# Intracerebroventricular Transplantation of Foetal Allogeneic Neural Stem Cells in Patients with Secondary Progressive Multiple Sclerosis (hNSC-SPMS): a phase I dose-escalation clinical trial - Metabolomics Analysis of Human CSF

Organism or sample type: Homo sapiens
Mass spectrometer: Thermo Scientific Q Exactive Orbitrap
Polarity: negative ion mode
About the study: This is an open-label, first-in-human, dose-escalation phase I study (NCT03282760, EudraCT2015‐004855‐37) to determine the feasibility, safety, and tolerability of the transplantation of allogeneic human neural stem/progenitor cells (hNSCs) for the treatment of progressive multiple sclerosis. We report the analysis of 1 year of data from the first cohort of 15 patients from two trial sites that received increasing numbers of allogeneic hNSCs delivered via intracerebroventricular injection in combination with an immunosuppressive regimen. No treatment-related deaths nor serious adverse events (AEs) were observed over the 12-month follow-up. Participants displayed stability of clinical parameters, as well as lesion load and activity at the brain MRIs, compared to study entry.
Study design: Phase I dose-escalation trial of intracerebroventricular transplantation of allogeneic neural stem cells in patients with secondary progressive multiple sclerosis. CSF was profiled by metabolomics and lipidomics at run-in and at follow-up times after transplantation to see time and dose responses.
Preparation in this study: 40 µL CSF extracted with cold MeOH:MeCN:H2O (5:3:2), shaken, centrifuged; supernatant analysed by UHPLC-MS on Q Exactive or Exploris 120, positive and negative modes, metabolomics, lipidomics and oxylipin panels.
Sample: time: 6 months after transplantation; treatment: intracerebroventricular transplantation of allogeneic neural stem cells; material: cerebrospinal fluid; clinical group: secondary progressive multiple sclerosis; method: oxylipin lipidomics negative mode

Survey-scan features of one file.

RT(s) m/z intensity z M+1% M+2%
135 326.9035 2.2e4 - - -
135 341.1608 2.2e4 - - -
135 297.9565 2.1e4 - - -
136 226.0066 1.6e5 - - -
136 311.0029 8.3e4 - - -
136 222.6786 8.1e4 - - -
136 145.0860 7.0e4 - - -
136 330.9264 6.9e4 1 30 -
136 215.0095 6.3e4 - - -
136 291.0162 6.1e4 - - -
136 309.0142 4.8e4 - - -
136 166.0865 3.4e4 - - -
136 375.9331 3.1e4 - - -
136 500.0906 2.9e4 1 52 -
136 146.9223 6.1e4 - - -
136 172.1052 3.9e4 - - -
136 283.1190 2.5e4 - - -
136 332.9329 2.5e4 - - -
136 335.9169 2.2e4 - - -
136 189.9563 3.0e4 - - -
136 595.1216 2.2e4 - - -
137 209.0941 3.0e4 - - -
137 167.0706 2.2e4 - - -
137 213.0223 1.8e5 - - -
137 153.0912 4.4e4 - - -
137 239.0900 4.2e4 - - -
137 150.0009 3.3e4 - - -
137 185.0422 2.3e4 - - -
137 185.0817 5.6e4 - - -
137 339.9196 4.0e4 - - -
137 245.1396 3.6e4 - - -
137 145.9662 2.3e4 - - -
137 153.0548 2.1e4 - - -
138 290.9406 2.4e4 - - -
139 157.0973 3.8e4 - - -
139 421.9402 4.1e4 - - -
139 341.0648 3.8e4 - - -
139 429.0110 3.4e4 - - -
139 423.9370 3.3e4 - - -
139 480.0585 3.0e4 - - -
139 243.0879 2.8e4 - - -
139 556.0566 2.7e4 - - -
139 352.9919 2.4e4 - - -
139 155.9505 2.3e4 - - -
139 297.0753 3.1e5 1 9 35
139 361.0236 1.6e5 1 20 21
139 385.9637 1.5e5 1 17 71
139 406.0211 1.2e5 1 24 -
139 506.0371 1.0e5 - - -
139 395.9922 8.6e4 - - -
139 150.9878 6.7e4 - - -
139 351.1306 5.3e4 - - -
139 350.9946 5.3e4 - - -
139 404.0417 5.1e4 - - -
139 364.0216 5.0e4 - - -
139 576.1160 4.9e4 - - -
139 323.0544 4.3e4 - - -
139 305.0885 3.5e4 - - -
139 612.0932 3.4e4 - - -
139 302.0055 3.0e4 - - -
139 397.9890 2.9e4 - - -
139 329.0736 2.7e4 - - -
139 377.0676 2.5e4 - - -
139 351.0685 2.5e4 - - -
139 528.0192 2.4e4 - - -
139 389.9573 2.3e4 - - -
140 301.0060 1.4e5 - - -
140 303.1455 4.0e4 - - -
140 261.5402 3.0e4 - - -
140 300.0257 7.7e4 - - -
140 301.0236 6.6e4 - - -
140 259.0829 5.1e4 - - -
140 353.0139 3.5e4 - - -
140 282.9949 2.5e4 - - -
141 218.9821 2.8e5 - - -
141 146.9224 6.8e4 - - -
141 166.9235 3.7e4 - - -
141 283.1555 2.3e4 - - -
142 207.9308 8.5e4 - - -
142 407.2079 1.2e5 1 22 -
142 183.0041 1.1e5 - - -
142 257.1397 5.4e4 - - -
144 411.1583 2.2e5 1 25 34
144 428.0930 4.4e4 - - -
144 225.9154 4.2e4 - - -
144 233.9466 3.7e4 - - -
144 465.2131 2.6e4 - - -
144 303.9890 1.7e5 1 12 -
144 223.3756 5.8e4 - - -
144 240.0639 5.6e4 - - -
144 253.2174 3.0e4 - - -
144 104.9267 2.8e4 - - -
144 269.1398 2.7e4 - - -
144 204.9662 2.3e4 - - -
145 201.1128 1.9e5 1 14 -
145 330.9355 8.5e4 - - -
145 239.9030 6.1e4 - - -
145 332.9324 3.4e4 - - -
145 363.9086 2.8e4 - - -
145 331.9332 2.6e4 - - -
145 419.9593 2.6e4 - - -
145 216.9664 2.5e4 - - -
145 331.9243 2.5e4 - - -
145 344.9609 2.4e4 - - -
145 375.9329 2.5e5 1 20 42
145 385.9619 1.9e5 1 16 -
145 340.9640 1.9e5 1 16 19
145 226.0066 1.8e5 - - -
145 242.0378 1.7e5 - - -
145 243.0358 1.5e5 - - -
145 357.0080 1.4e5 1 17 -
145 277.0159 1.3e5 - - -
145 235.9444 1.3e5 - - -
145 227.0042 1.3e5 - - -
145 291.0162 1.3e5 - - -
145 331.0090 9.8e4 - - -
145 287.0448 9.1e4 - - -
145 485.9779 8.5e4 1 28 -
145 383.9825 7.7e4 - - -
145 329.9274 7.0e4 - - -
145 369.8978 6.5e4 - - -
145 279.0128 6.1e4 - - -
145 343.9619 6.0e4 - - -
145 309.0143 5.8e4 - - -
145 331.0711 3.7e4 - - -
145 222.6791 3.6e4 - - -
145 357.9666 3.4e4 - - -
145 756.0747 3.3e4 - - -
145 283.0864 3.2e4 - - -
145 507.9596 3.1e4 - - -
145 236.9121 2.7e4 - - -
145 408.9519 2.4e4 - - -
145 355.0287 2.3e4 - - -
145 113.0596 2.2e4 - - -
145 431.9853 2.2e4 - - -
146 459.9992 3.5e4 - - -
146 297.2438 3.3e4 - - -
146 339.9560 3.2e4 - - -
146 263.0088 3.0e4 - - -
146 111.0551 2.5e4 - - -
146 573.1094 2.3e4 - - -
146 300.0256 1.2e5 - - -
146 301.0235 9.2e4 - - -
146 405.9256 3.8e4 - - -
146 353.0140 3.1e4 - - -
146 141.0547 2.7e4 - - -
146 296.0023 2.6e4 - - -
146 367.0142 2.4e4 - - -
146 387.0975 2.2e4 - - -
146 127.0389 3.6e4 - - -
146 287.9418 2.5e4 - - -
147 270.0788 1.6e5 1 21 -
147 146.9224 6.6e4 - - -
147 231.9675 2.9e4 - - -
147 182.9207 2.3e4 - - -
147 327.9743 6.1e4 - - -
147 355.9694 3.5e4 - - -
147 289.1662 2.4e4 - - -
148 289.9061 2.2e4 - - -
148 381.2035 9.0e4 1 21 -
149 301.0061 1.5e5 - - -
149 152.0344 6.7e4 - - -
149 282.9951 2.6e4 - - -
149 285.0899 3.0e4 - - -
149 302.0052 2.7e4 - - -
150 159.1018 9.7e4 - - -
150 118.9257 4.6e4 - - -
150 296.1484 2.5e4 - - -
151 353.0140 2.8e4 - - -
152 300.0257 1.0e5 - - -
152 301.0236 7.2e4 - - -
152 178.9932 2.3e4 - - -
152 219.8453 2.6e4 - - -
152 239.1289 2.4e4 - - -
154 225.8971 2.4e4 - - -
154 661.9981 2.8e4 - - -
154 237.0439 2.6e4 - - -
154 229.8741 2.3e4 - - -
155 417.2135 3.7e4 - - -
155 146.9224 5.8e4 - - -
156 226.9972 3.8e4 - - -
156 660.0008 2.9e4 - - -
156 127.0389 3.3e4 - - -
156 586.9822 2.3e4 - - -
157 487.2552 5.0e4 - - -
157 152.0344 7.1e4 - - -
157 367.1588 6.6e4 - - -
157 240.0638 3.8e4 - - -
157 287.1505 2.3e4 - - -
158 146.9223 5.9e4 - - -
158 371.1900 6.6e4 - - -
159 271.1555 5.7e4 - - -
159 287.0448 3.5e5 - - -
159 242.0379 2.1e5 1 11 -
159 243.0358 1.8e5 - - -
159 211.0460 1.6e5 - - -
159 235.9261 1.3e5 - - -
159 168.9986 1.1e5 - - -
159 365.9040 9.3e4 1 27 71
159 340.9640 6.4e4 - - -
159 385.9618 5.5e4 - - -
159 151.9875 5.0e4 - - -
159 277.0159 4.6e4 - - -
159 288.0437 4.5e4 - - -
159 375.9330 4.5e4 - - -
159 152.9672 3.9e4 - - -
159 152.9847 3.8e4 - - -
159 289.0415 3.3e4 - - -
159 281.9503 3.0e4 - - -
159 485.9780 2.8e4 - - -
159 330.9353 2.7e4 - - -
159 411.2391 2.6e4 - - -
159 343.9620 2.2e4 - - -
160 164.9304 3.3e4 - - -
160 127.0388 3.1e4 - - -
161 243.0696 3.4e4 - - -
162 197.1178 4.1e4 - - -
162 355.1766 2.7e4 - - -
162 150.9819 2.6e4 - - -
163 333.2076 3.8e4 - - -
163 127.0387 2.7e4 - - -
163 195.8104 2.5e4 - - -
163 369.1745 2.4e4 - - -
164 215.1286 1.6e5 1 13 -
164 146.9224 5.5e4 - - -
164 339.1817 2.6e4 - - -
164 237.1108 2.2e4 - - -
165 253.9552 7.9e4 - - -
166 245.0832 3.5e4 - - -
166 431.2290 9.5e4 1 23 -
166 159.9782 2.9e4 - - -
167 168.8355 4.5e4 - - -
168 206.9723 4.4e4 - - -
168 310.1640 1.5e5 1 14 -
168 264.1585 5.7e4 - - -
168 300.1351 3.7e4 - - -
168 225.1495 3.4e4 - - -
168 237.0440 3.1e4 - - -
168 354.1904 2.1e4 - - -
169 207.8364 3.7e4 - - -
169 172.8293 3.3e4 - - -
169 127.0389 2.9e4 - - -
169 136.8622 2.6e4 - - -
169 226.9868 7.7e4 - - -
171 300.0257 1.6e5 - - -
171 301.0235 1.2e5 - - -
171 225.0074 1.1e5 - - -
171 345.0322 5.6e4 - - -
171 353.0140 5.1e4 - - -
171 166.0501 4.1e4 - - -
171 367.0141 4.1e4 - - -
171 355.0110 2.8e4 - - -
171 255.1604 2.6e4 - - -
171 178.9771 1.4e5 - - -
172 227.1287 5.8e4 - - -
172 152.9776 5.5e4 - - -
172 251.0962 4.6e4 - - -
172 181.8968 3.7e4 - - -
172 250.9819 3.1e4 - - -
172 150.9146 2.9e4 - - -
172 321.9999 2.3e4 - - -
172 183.1384 3.0e4 - - -
173 369.1745 6.3e4 - - -
173 197.1542 2.6e4 - - -
174 257.9137 3.2e4 - - -
174 118.9257 4.4e4 - - -
175 307.8562 3.3e4 - - -
175 222.0849 2.5e4 - - -
176 212.9157 3.0e4 - - -
176 179.0707 2.8e5 1 11 -
178 199.1335 1.1e5 1 12 -
178 304.0399 3.4e4 - - -
179 273.1711 6.2e4 - - -
179 269.1398 2.4e4 - - -
180 115.9195 2.3e5 - - -
180 239.9493 4.3e4 - - -
180 183.9124 3.2e4 - - -
180 127.0388 2.7e4 - - -
180 240.0638 3.7e4 - - -
180 409.2352 2.3e4 - - -
181 304.9647 2.5e4 - - -
181 377.0041 2.4e4 - - -
181 146.9224 6.6e4 - - -
181 289.0696 3.3e4 - - -
181 613.3599 2.3e4 - - -
182 221.0817 2.0e5 1 12 -
182 302.0052 7.7e4 - - -
182 303.0028 5.9e4 - - -
182 347.0115 5.5e4 - - -
182 282.9952 5.5e4 - - -
182 130.9826 4.2e4 - - -
182 127.0388 2.4e4 - - -
182 281.1372 3.9e4 - - -
182 290.1978 2.2e4 - - -
183 300.0257 4.1e4 - - -
183 299.1867 3.3e4 - - -
183 211.1336 4.0e4 - - -
184 329.2337 3.0e4 - - -
184 362.1725 2.2e4 - - -
184 317.1972 3.7e4 - - -
184 116.9198 3.4e4 - - -
185 357.0143 8.8e4 1 26 17
185 205.9879 3.5e4 - - -
185 375.0248 1.9e5 1 28 17
185 287.0450 2.5e4 - - -
186 229.1444 1.3e5 1 13 -
186 439.1531 3.5e4 - - -
186 299.0441 3.5e5 - - -
186 403.9461 3.2e5 1 25 42
186 315.0581 2.1e5 - - -
186 413.9750 1.3e5 1 26 -
186 351.0348 1.0e5 - - -
186 291.0162 7.7e4 - - -
186 385.0216 5.4e4 - - -
186 221.9830 4.7e4 - - -
186 300.0433 4.7e4 - - -
186 353.0316 4.7e4 - - -
186 316.0576 3.8e4 - - -
186 368.9771 3.3e4 - - -
186 295.1553 3.2e4 - - -
186 317.0545 2.7e4 - - -
186 127.0388 2.6e4 - - -
186 359.0222 2.3e4 - - -
187 239.0924 1.3e5 1 15 -
187 195.1022 4.1e4 - - -
188 331.1766 6.1e4 - - -
188 146.9224 5.5e4 - - -
188 249.1133 5.4e4 - - -
189 256.1920 1.1e5 - - -
189 221.1181 1.1e5 - - -
189 289.1060 3.2e4 - - -
191 118.9257 3.6e4 - - -
192 215.1650 7.0e4 - - -
192 195.1385 3.1e4 - - -
192 127.0388 2.6e4 - - -
193 315.1815 7.9e4 1 18 -
193 209.1543 1.8e5 1 13 -
193 253.1446 1.1e5 1 12 -
193 324.2181 3.6e4 - - -
193 321.1322 2.7e4 - - -
196 373.0454 3.5e5 1 26 17
196 427.0326 3.6e4 - - -
196 193.0864 1.5e5 - - -
196 300.0257 5.5e4 - - -
196 479.9442 2.2e4 - - -
196 299.0268 3.0e5 - - -
196 255.0545 5.9e4 - - -
196 441.9199 5.6e4 - - -
196 301.0237 5.4e4 - - -
196 271.1917 2.5e4 - - -
196 330.2369 2.4e4 - - -
197 300.0435 2.8e5 1 10 -
197 413.9749 2.7e5 1 24 12
197 368.9770 1.4e5 1 22 54
197 434.9913 1.2e5 1 37 -
197 684.0356 1.2e5 1 60 -
197 301.0405 9.1e4 - - -
197 439.9228 7.8e4 - - -
197 292.0149 7.2e4 - - -
197 371.9752 6.1e4 - - -
197 359.0218 5.9e4 - - -
197 226.0237 5.6e4 - - -
197 240.0638 4.4e4 - - -
197 453.0129 4.3e4 - - -
197 399.0100 4.3e4 - - -
197 383.0329 3.9e4 - - -
197 293.0128 3.9e4 - - -
197 446.9943 3.5e4 - - -
197 405.0274 3.2e4 - - -
197 458.0012 3.2e4 - - -
197 446.0853 2.9e4 - - -
197 256.2364 2.8e4 - - -
197 156.9802 2.6e4 - - -
197 407.9396 2.6e4 - - -
197 226.0287 2.4e4 - - -
197 172.9572 2.3e4 - - -
197 102.9322 2.3e4 - - -
197 447.0827 2.2e4 - - -
197 385.0233 3.1e5 1 22 13
197 320.0328 2.3e5 1 11 -
197 316.0570 2.1e5 - - -
197 686.0122 1.9e5 1 62 39
197 416.9619 1.5e5 1 23 59
197 375.0246 1.4e5 1 28 13
197 357.0151 1.3e5 1 27 -
197 301.0056 1.1e5 - - -
197 272.9926 1.1e5 - - -
197 154.9463 1.1e5 - - -
197 321.0305 9.6e4 - - -
197 208.9752 8.2e4 - - -
197 421.0845 7.8e4 - - -
197 145.9297 7.8e4 - - -
197 527.0206 7.4e4 1 48 -
197 454.9816 7.0e4 - - -
197 228.9835 6.5e4 - - -
197 561.9754 6.3e4 1 55 -
197 246.9942 6.2e4 - - -
197 400.9896 6.1e4 - - -
197 245.9966 5.9e4 - - -
197 431.0305 5.3e4 - - -
